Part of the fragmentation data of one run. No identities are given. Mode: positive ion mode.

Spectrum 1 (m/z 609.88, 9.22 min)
strong (>30%): 354.77
medium (5-30%): 488.71 414.73 395.13 372.58 307.71 298.56 284.47 268.87 238.47
weak (<5%): 592.49 413.54 370.82 325.31 303.99 291.44 250.93

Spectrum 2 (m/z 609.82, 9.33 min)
strong (>30%): 354.83
medium (5-30%): 307.69 298.47 284.56 238.46
weak (<5%): 488.67 418.53 417.63 414.71 371.73 370.51 338.47 325.26 321.92 321.11 268.84 266.89 219.80

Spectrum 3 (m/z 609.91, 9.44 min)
strong (>30%): 354.78
medium (5-30%): 372.46 370.78 367.19 325.10 307.53 298.04 284.60 268.91 238.66
weak (<5%): 502.25 441.03 321.42

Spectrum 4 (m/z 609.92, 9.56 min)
strong (>30%): 354.80
medium (5-30%): 321.35 307.62 284.61 238.42
weak (<5%): 576.80 432.29 414.87 372.20 370.75 325.20 298.40 268.94

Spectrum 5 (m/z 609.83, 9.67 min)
strong (>30%): 354.77
medium (5-30%): 414.76 370.51 307.55 284.51 268.88 238.52
weak (<5%): 503.58 488.74 372.55 325.26 321.38 261.02

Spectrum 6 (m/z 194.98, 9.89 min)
strong (>30%): 137.92
medium (5-30%): 194.97 176.72 139.05 132.68 88.77
weak (<5%): 129.61 68.54

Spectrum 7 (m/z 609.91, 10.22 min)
strong (>30%): 354.81
medium (5-30%): 576.38 414.84 321.61 320.88 307.63 298.67 284.68 238.62
weak (<5%): 372.36 370.94 325.42 291.64 268.75

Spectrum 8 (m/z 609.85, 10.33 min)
strong (>30%): 354.82 284.60
medium (5-30%): 321.43 307.69 298.43
weak (<5%): 370.46 325.41 324.56 282.61 268.89 266.87 238.52

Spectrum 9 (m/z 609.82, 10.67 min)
strong (>30%): 354.82
medium (5-30%): 367.62 324.70 307.74 298.46 284.57 268.98
weak (<5%): 550.86 488.79 414.75 395.45 321.53 267.01 238.43

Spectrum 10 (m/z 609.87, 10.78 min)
strong (>30%): 354.82
medium (5-30%): 414.68 370.86 324.96 321.39 307.70 298.34 284.63
weak (<5%): 541.57 488.67 309.43 305.68 280.75 268.78 247.24 238.48

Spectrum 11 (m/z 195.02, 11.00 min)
strong (>30%): 137.90
medium (5-30%): 194.88 176.57 132.71 88.95 88.30
weak (<5%): 178.21 168.65 158.69 150.72 129.83 106.54

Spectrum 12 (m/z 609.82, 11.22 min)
strong (>30%): 354.81
medium (5-30%): 541.54 307.55 284.64 268.91 238.63
weak (<5%): 591.40 441.01 414.86 344.52 325.37 321.29 314.76 313.77 298.44 291.68 289.69 280.87 260.94

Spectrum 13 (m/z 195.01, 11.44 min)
strong (>30%): 137.90
medium (5-30%): 194.78 183.22 176.90 132.86 106.78 88.87
weak (<5%): 178.31 154.18 150.98 138.80 137.24 129.08

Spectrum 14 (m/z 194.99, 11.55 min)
strong (>30%): 137.91
medium (5-30%): 194.99 177.05 150.96 132.64 129.64
weak (<5%): 178.11 174.53 139.00 134.59

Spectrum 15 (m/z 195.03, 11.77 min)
strong (>30%): 137.89
medium (5-30%): 195.03 132.74 57.29
weak (<5%): 150.64 138.96 134.16 129.59

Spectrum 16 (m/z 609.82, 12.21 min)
strong (>30%): 354.77 284.68
medium (5-30%): 372.45 307.67 298.46 282.50 268.89
weak (<5%): 445.16 418.38 370.78 325.21 324.19 321.21 318.71 291.93 240.96

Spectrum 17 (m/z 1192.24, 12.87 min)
strong (>30%): 1174.24 1113.29 1112.17 1111.03 1034.39 1032.44
medium (5-30%): 1152.00 1123.18 1093.30 1033.34 1031.32 1030.17 953.69 899.35 873.72 859.48 698.60 688.24 610.60 529.76 518.13 422.85

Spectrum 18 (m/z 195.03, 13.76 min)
strong (>30%): 137.93
medium (5-30%): 194.87 138.95 137.10 132.70 88.80
weak (<5%): 150.82 133.96

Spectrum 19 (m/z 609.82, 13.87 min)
strong (>30%): 354.75
medium (5-30%): 576.81 372.72 367.34 324.97 321.74 307.56 284.59 238.40
weak (<5%): 548.61 418.51 414.76 371.15 369.14 291.78 287.10 280.87

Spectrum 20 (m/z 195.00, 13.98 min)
strong (>30%): 137.94
medium (5-30%): 195.31 194.67 176.69 166.99 132.75 129.78 88.75
weak (<5%): 175.65 150.45 137.19

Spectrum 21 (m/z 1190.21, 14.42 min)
strong (>30%): 1111.25 1110.30 1109.18 1031.30 1030.40 1029.37
medium (5-30%): 1172.30 1150.23 1149.30 1148.45 1032.30 1028.24 951.44 950.33 939.07 859.48 858.26 797.57 702.81 686.22 672.34 606.67

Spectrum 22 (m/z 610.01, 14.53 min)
strong (>30%): 354.79
medium (5-30%): 307.64 298.50 284.62 268.84
weak (<5%): 473.35 414.70 395.58 370.82 358.84 321.71 291.91 283.84 265.65 238.60

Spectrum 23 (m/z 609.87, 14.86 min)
strong (>30%): 354.81
medium (5-30%): 307.77 298.49 284.72 238.57
weak (<5%): 521.04 488.93 488.31 414.99 400.80 381.24 372.71 257.03

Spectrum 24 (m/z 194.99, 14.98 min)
strong (>30%): 137.95
medium (5-30%): 194.71 176.74 137.23 132.84
weak (<5%): 138.89

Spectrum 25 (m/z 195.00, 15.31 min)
strong (>30%): 137.89
medium (5-30%): 195.02 187.89 176.64 138.97 132.80
weak (<5%): 178.30 171.51 150.73 130.96 88.84

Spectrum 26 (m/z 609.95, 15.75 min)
strong (>30%): 354.80
medium (5-30%): 414.74 325.32 307.59 298.55 284.75 238.48
weak (<5%): 576.59 488.80 441.32 418.62 372.49 370.68 321.69 306.55 305.63 284.02 268.76 261.50 260.67 234.02 224.72

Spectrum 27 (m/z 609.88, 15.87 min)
strong (>30%): 354.79
medium (5-30%): 370.89 325.33 323.18 321.47 307.76 284.68 268.76 238.54 237.62
weak (<5%): 538.88 414.75 395.61 372.62 305.45 298.34

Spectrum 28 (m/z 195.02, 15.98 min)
strong (>30%): 137.80
medium (5-30%): 194.99 132.83
weak (<5%): 150.81 139.00 88.80

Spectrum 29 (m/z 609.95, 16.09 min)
strong (>30%): 354.79
medium (5-30%): 414.70 372.34 325.52 321.43 307.77 298.35 284.55 268.98
weak (<5%): 590.79 367.21 323.53 282.39 247.58 238.36

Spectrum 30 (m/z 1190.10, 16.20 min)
strong (>30%): 1172.28 1111.27 1110.18 1109.21 1030.27 1029.34
medium (5-30%): 1149.38 1148.17 1146.13 1132.09 1032.39 1031.26 1028.30 951.44 950.52 949.50 861.77 859.37 855.46 690.45 685.22 608.65

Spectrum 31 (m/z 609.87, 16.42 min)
strong (>30%): 354.83
medium (5-30%): 488.78 354.22 325.17 322.85 306.91 298.41 284.64 266.67
weak (<5%): 576.84 521.87 418.85 414.70 370.54 307.85 305.47 268.90 261.00

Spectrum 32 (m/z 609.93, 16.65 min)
strong (>30%): 354.79
medium (5-30%): 325.35 321.34 307.76 284.72
weak (<5%): 441.39 414.84 309.12 298.54 293.76 268.84 238.42

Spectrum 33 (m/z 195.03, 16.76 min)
strong (>30%): 137.89
medium (5-30%): 195.02 179.91 167.82 151.75 132.88
weak (<5%): 176.85 150.33 131.36 129.80 88.98

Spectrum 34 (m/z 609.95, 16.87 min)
strong (>30%): 354.75
medium (5-30%): 372.70 370.76 325.23 321.27 307.64 298.36 284.63
weak (<5%): 576.98 538.79 473.73 418.48 371.38 308.60 307.01 289.34 268.90 260.73 238.56

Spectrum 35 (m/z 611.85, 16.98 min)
strong (>30%): 356.81 355.83 354.85
medium (5-30%): 475.74 414.82 373.95 372.74 371.10 369.66 358.60 327.07 325.41 309.68 307.61 299.64 298.71 293.56 284.83 282.86 269.94 238.65 224.61

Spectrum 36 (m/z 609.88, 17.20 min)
strong (>30%): 354.80
medium (5-30%): 488.90 415.08 323.09 321.53 307.54 298.54 284.70 268.92
weak (<5%): 506.91 395.58 325.12 309.33 289.93 282.77 266.91 238.65 203.12

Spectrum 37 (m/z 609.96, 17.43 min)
strong (>30%): 354.81
medium (5-30%): 591.44 372.15 370.72 325.10 321.54 307.69 298.53 284.59
weak (<5%): 488.79 414.93 324.00 320.86 292.56

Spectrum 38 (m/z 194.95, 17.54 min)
strong (>30%): 194.82 137.88
medium (5-30%): 133.02 109.69 88.59
weak (<5%): 129.07

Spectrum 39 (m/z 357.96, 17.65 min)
strong (>30%): 256.82
medium (5-30%): 325.81 315.84 298.78 283.80 224.92
weak (<5%): 266.58 222.86 190.92

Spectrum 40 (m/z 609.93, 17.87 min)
strong (>30%): 354.75
medium (5-30%): 418.53 372.34 325.02 309.02 307.51 284.70
weak (<5%): 414.82 370.79 321.25 261.03 238.78

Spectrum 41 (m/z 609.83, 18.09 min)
strong (>30%): 354.72
medium (5-30%): 414.82 370.83 325.31 321.46 307.60 298.57 292.01 284.68 266.39
weak (<5%): 454.57 371.59 227.70

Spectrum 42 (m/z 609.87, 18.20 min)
strong (>30%): 354.77
medium (5-30%): 418.20 414.94 321.38 307.64 298.67 291.93 284.57 268.94
weak (<5%): 488.71 441.37 431.38 372.52 370.78 367.60 325.33 309.48 308.64 261.22 251.67 224.48 220.96

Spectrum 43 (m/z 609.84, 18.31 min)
strong (>30%): 354.81
medium (5-30%): 354.16 325.09 307.61 298.39 284.70 268.90
weak (<5%): 576.53 488.68 441.21 321.28 289.79 266.37 261.48 238.07

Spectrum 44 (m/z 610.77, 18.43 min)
strong (>30%): 355.82 354.82
medium (5-30%): 415.09 372.23 367.78 325.30 321.65 307.91 307.03 298.52 291.97 291.00 285.86 284.72 238.48
weak (<5%): 488.84 406.85 395.51 370.68 324.37 309.51 261.22

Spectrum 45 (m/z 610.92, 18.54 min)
strong (>30%): 355.83 354.78 307.77
medium (5-30%): 489.82 484.45 335.02 325.58 321.46 308.69 306.51 299.24 298.38 285.77 284.67 269.63 268.80 267.15 261.49 239.42
weak (<5%): 474.44 370.30 292.74

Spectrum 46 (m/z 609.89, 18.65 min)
strong (>30%): 354.80
medium (5-30%): 414.74 321.53 307.66 284.69 268.76 238.60
weak (<5%): 488.53 395.41 372.46 371.14 367.63 298.44 291.58

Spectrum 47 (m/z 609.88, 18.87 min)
strong (>30%): 354.80
medium (5-30%): 372.26 324.70 321.50 307.71 284.71 268.83 238.33
weak (<5%): 418.20 395.73 370.78 363.71 325.40 298.01 291.92

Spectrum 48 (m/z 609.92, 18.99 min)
strong (>30%): 354.82
medium (5-30%): 307.62 284.64
weak (<5%): 576.71 549.01 488.96 414.79 372.33 370.70 323.61 321.42 298.61 294.73 268.89 238.81

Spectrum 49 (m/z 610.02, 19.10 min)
strong (>30%): 354.80
medium (5-30%): 488.90 372.29 325.30 307.68 284.68 268.81
weak (<5%): 441.56 418.78 415.61 394.83 321.35 320.30 308.85 305.89 298.71 294.14 267.12 251.19

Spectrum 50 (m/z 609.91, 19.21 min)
strong (>30%): 354.79
medium (5-30%): 307.56 291.79 284.58 268.74
weak (<5%): 592.53 414.84 372.69 370.63 325.35 324.72 321.51 298.36 267.03 260.72 238.40

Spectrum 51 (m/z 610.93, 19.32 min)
strong (>30%): 355.88 354.88
medium (5-30%): 550.68 507.55 413.40 328.00 326.43 325.63 322.64 321.48 308.60 307.65 298.68 291.62 285.64 284.75 269.94 269.03 238.72 237.94
weak (<5%): 442.48 344.60

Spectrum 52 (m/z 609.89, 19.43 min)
strong (>30%): 354.82
medium (5-30%): 372.34 307.67 298.62 284.54 238.72
weak (<5%): 590.66 541.57 488.64 414.71 325.45 324.64 251.18 226.54

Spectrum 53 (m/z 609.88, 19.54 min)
strong (>30%): 354.80
medium (5-30%): 440.15 321.34 307.48 305.84 298.63 284.58 238.35
weak (<5%): 576.64 488.52 433.86 414.61 394.02 370.69 325.32 324.53 311.01 282.37 268.82 261.31

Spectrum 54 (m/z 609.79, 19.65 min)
strong (>30%): 354.84
medium (5-30%): 414.71 325.43 307.66 284.61
weak (<5%): 488.79 372.37 371.58 354.17 332.45 324.13 320.85 262.47 261.25 245.76 238.51

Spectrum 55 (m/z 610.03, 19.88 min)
strong (>30%): 354.83 307.72
medium (5-30%): 576.59 395.30 370.58 325.28 298.47 289.63 284.78 284.08 266.82 238.13
weak (<5%): 372.63 354.03 321.65 305.76 302.92 291.83 238.83

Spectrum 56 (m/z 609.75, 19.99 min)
strong (>30%): 354.79
medium (5-30%): 473.69 370.86 344.46 308.43 307.66 298.52 284.66 280.92 267.05
weak (<5%): 418.16 394.67 367.43 326.97 324.82 321.77 293.94

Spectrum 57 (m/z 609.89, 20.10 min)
strong (>30%): 354.82 307.72
medium (5-30%): 576.82 488.61 298.53 284.75 268.92 238.18
weak (<5%): 475.75 372.63 370.50 325.29 321.54 307.10 291.87

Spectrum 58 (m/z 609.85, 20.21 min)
strong (>30%): 354.78
medium (5-30%): 576.83 325.52 307.64 298.39 284.64 238.68
weak (<5%): 441.56 370.61 321.68 305.41 291.82 269.00 261.46

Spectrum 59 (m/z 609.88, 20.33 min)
strong (>30%): 354.86
medium (5-30%): 414.61 324.76 307.67 284.57 281.60 268.76 247.83 238.31
weak (<5%): 591.91 534.92 488.73 473.33 372.58 371.07 370.25 356.00 322.31 321.70 298.63 297.79 291.68

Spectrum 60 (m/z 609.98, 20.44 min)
strong (>30%): 354.81
medium (5-30%): 325.09 321.54 307.67 298.57 284.69
weak (<5%): 414.56 395.22 370.56 305.70 292.87 291.81 268.71 266.90

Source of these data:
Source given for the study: six distinct collections of cyanobacteria
Instrument: LCQ Classic
Preparation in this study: Cyanobacterial extracts fractionated into nine fractions by polarity; LC-MS/MS on an LCQ Classic.
Fraction: B
Project: Molecular networking as a dereplication strategy-Figure 3
